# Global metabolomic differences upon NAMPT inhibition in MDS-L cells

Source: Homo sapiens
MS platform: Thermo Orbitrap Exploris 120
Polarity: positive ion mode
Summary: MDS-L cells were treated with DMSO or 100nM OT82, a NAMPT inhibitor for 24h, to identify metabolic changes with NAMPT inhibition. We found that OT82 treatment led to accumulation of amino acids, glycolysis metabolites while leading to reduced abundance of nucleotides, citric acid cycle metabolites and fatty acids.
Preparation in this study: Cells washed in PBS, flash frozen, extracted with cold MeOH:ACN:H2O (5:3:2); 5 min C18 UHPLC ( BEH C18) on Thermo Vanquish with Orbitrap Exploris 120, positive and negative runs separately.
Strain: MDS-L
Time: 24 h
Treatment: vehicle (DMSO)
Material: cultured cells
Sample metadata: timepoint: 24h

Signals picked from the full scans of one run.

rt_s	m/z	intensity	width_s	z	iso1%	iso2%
127	346.223	7.0e4	2	-	-	-
127	213.600	6.8e4	1	-	-	-
127	716.559	6.6e4	11	-	-	-
127	376.306	6.0e4	2	-	-	-
127	344.215	5.7e4	2	-	-	-
127	172.977	5.5e4	5	-	-	-
127	311.221	5.0e4	3	-	-	-
127	447.235	4.8e4	3	-	-	-
127	441.189	4.7e4	3	-	-	-
127	119.528	4.6e4	3	-	-	-
127	466.205	4.5e4	3	-	-	-
127	794.569	4.5e4	3	-	-	-
127	362.853	4.4e4	4	-	-	-
127	277.201	3.9e4	3	-	-	-
127	313.238	2.3e5	2	1	24	-
127	301.076	1.6e5	1	-	-	-
127	375.212	1.2e5	2	-	-	-
127	328.248	8.7e4	3	-	-	-
127	420.885	8.5e4	7	-	-	-
127	283.191	7.0e4	2	-	-	-
127	153.127	5.9e4	4	-	-	-
127	357.301	5.3e4	2	-	-	-
127	167.143	5.2e4	2	-	-	-
127	354.895	4.7e4	3	-	-	-
127	86.097	4.5e4	4	-	-	-
127	294.240	3.5e4	2	-	-	-
127	192.138	1.5e5	1	-	-	-
127	88.076	1.2e5	30	-	-	-
127	272.258	9.1e4	3	-	-	-
127	305.172	7.3e4	3	-	-	-
127	389.727	6.6e4	5	-	-	-
127	197.154	5.5e4	2	-	-	-
127	181.122	5.4e4	4	-	-	-
127	351.178	5.4e4	2	-	-	-
127	388.270	4.7e4	2	-	-	-
127	833.588	4.4e4	3	-	-	-
127	391.245	4.3e4	3	-	-	-
127	385.168	3.6e4	1	-	-	-
127	358.259	2.9e4	2	-	-	-
127	239.201	2.9e4	2	-	-	-
127	256.300	1.9e5	4	-	-	-
127	68.993	6.9e4	5	-	-	-
127	524.371	6.1e4	3	-	-	-
127	430.841	5.5e4	4	-	-	-
127	595.014	5.5e4	2	-	-	-
127	165.091	5.3e4	1	-	-	-
127	566.889	5.1e4	3	-	-	-
127	136.062	5.0e4	10	-	-	-
127	307.188	4.9e4	3	-	-	-
127	389.229	4.6e4	2	-	-	-
127	731.542	4.6e4	3	-	-	-
127	393.740	4.6e4	2	-	-	-
127	618.090	4.1e4	2	-	-	-
127	403.210	2.9e4	2	-	-	-
127	684.204	2.6e4	2	-	-	-
128	493.241	1.1e5	3	-	-	-
128	593.017	5.7e4	1	-	-	-
128	239.164	4.2e4	1	-	-	-
128	286.238	4.0e4	2	-	-	-
128	783.069	3.4e4	2	-	-	-
128	139.963	3.2e4	2	-	-	-
128	330.337	2.4e5	2	1	19	-
128	314.305	1.8e5	2	-	-	-
128	315.214	1.1e5	2	-	-	-
128	383.243	8.3e4	2	-	-	-
128	850.555	8.3e4	6	1	54	-
128	323.183	7.7e4	3	-	-	-
128	424.342	7.3e4	1	-	-	-
128	183.988	7.3e4	2	-	-	-
128	431.206	5.6e4	3	-	-	-
128	421.265	5.0e4	3	-	-	-
128	381.225	4.5e4	3	-	-	-
128	746.511	3.8e4	3	-	-	-
128	447.271	3.7e4	2	-	-	-
128	141.102	3.4e4	2	-	-	-
128	446.311	2.1e5	2	1	32	-
128	418.280	1.8e5	2	-	-	-
128	274.201	9.8e4	2	-	-	-
128	439.209	8.5e4	2	-	-	-
128	297.133	8.0e4	4	-	-	-
128	302.233	8.0e4	4	-	-	-
128	225.149	7.8e4	1	-	-	-
128	291.157	6.1e4	3	-	-	-
128	293.232	5.5e4	1	-	-	-
128	708.512	4.7e4	2	-	-	-
128	516.317	4.2e4	2	-	-	-
129	327.008	2.0e5	2	-	-	-
129	329.005	1.8e5	2	-	-	-
129	298.347	1.5e5	2	1	19	-
129	311.185	9.5e4	2	-	-	-
129	331.002	5.8e4	1	-	-	-
129	286.310	4.6e4	2	-	-	-
129	476.264	4.0e4	2	-	-	-
129	88.112	3.7e4	4	-	-	-
129	230.248	3.2e4	2	-	-	-
129	357.261	3.1e4	1	-	-	-
129	242.925	2.9e4	3	-	-	-
129	650.440	2.9e4	2	-	-	-
129	491.298	2.8e4	3	-	-	-
129	489.281	2.6e4	2	-	-	-
